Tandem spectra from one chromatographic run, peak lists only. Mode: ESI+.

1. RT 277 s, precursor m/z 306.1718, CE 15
strong (>30%): 209.873 209.877 227.883
medium (5-30%): 118.074 119.090 123.120 129.069 136.090 145.065 147.117 148.992 175.112 180.104 207.878 210.881 242.019 244.114 250.900

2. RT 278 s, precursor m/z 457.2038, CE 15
strong (>30%): 281.172
medium (5-30%): 115.954 139.956 147.999 154.011 155.988 159.120 159.985 172.997 210.055 212.004 218.002 218.034 239.178 240.077 241.997 282.174 311.075

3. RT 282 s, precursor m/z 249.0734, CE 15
strong (>30%): 120.080 132.905 149.907 150.914 167.917
medium (5-30%): 133.904 148.918 149.930 150.907 151.914 151.923 152.911 169.914 178.910 190.930 190.936 208.944 210.917

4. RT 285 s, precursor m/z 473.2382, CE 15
strong (>30%): 123.056 169.062 180.101
medium (5-30%): 120.081 121.089 122.100 124.061 124.076 138.093 166.087 170.062 181.106 245.166 297.166 305.184 305.190 317.167 411.240

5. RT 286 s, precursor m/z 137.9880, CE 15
strong (>30%): 115.051

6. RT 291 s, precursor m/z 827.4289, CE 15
strong (>30%): 141.103 169.097 528.245 641.330 642.332
medium (5-30%): 186.123 187.108 300.135 321.168 385.222 385.231 397.210 413.221 414.215 415.169 529.253 613.343 781.042

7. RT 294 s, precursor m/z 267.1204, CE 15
strong (>30%): 132.904 267.119
medium (5-30%): 122.030 131.017 151.115 156.889 163.995 164.938 166.935 169.100 170.915 177.055 184.011 198.930 202.049 227.079 229.053 229.060

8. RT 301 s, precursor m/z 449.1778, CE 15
strong (>30%): 189.055 274.144 449.179
medium (5-30%): 115.055 123.045 133.066 143.049 147.043 161.060 171.042 171.046 190.059 275.147
weak (<5%): 119.051 131.052 147.049 151.100 152.108

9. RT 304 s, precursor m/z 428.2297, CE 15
strong (>30%): 249.019 428.231
medium (5-30%): 123.055 162.061 179.133 180.102 181.106 213.167 223.039 232.140 253.054 253.140 255.161 312.988 314.018 328.926 340.409 407.310

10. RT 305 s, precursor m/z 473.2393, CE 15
strong (>30%): 123.055 169.062 180.102 305.185
medium (5-30%): 124.057 124.076 138.091 166.085 168.104 170.065 181.104 232.160 245.163 245.171 298.165 301.041 351.221 378.770

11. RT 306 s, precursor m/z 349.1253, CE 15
strong (>30%): 110.977 135.083 188.965 294.976 349.128
medium (5-30%): 126.057 128.063 130.908 158.976 189.002 204.830 207.034 209.872 225.171 270.904 278.095 323.099 332.825

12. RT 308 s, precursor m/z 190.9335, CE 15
strong (>30%): 107.051 129.072 132.906 135.044 164.071 175.040
medium (5-30%): 134.104 174.094

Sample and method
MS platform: Waters SYNAPT G2-S
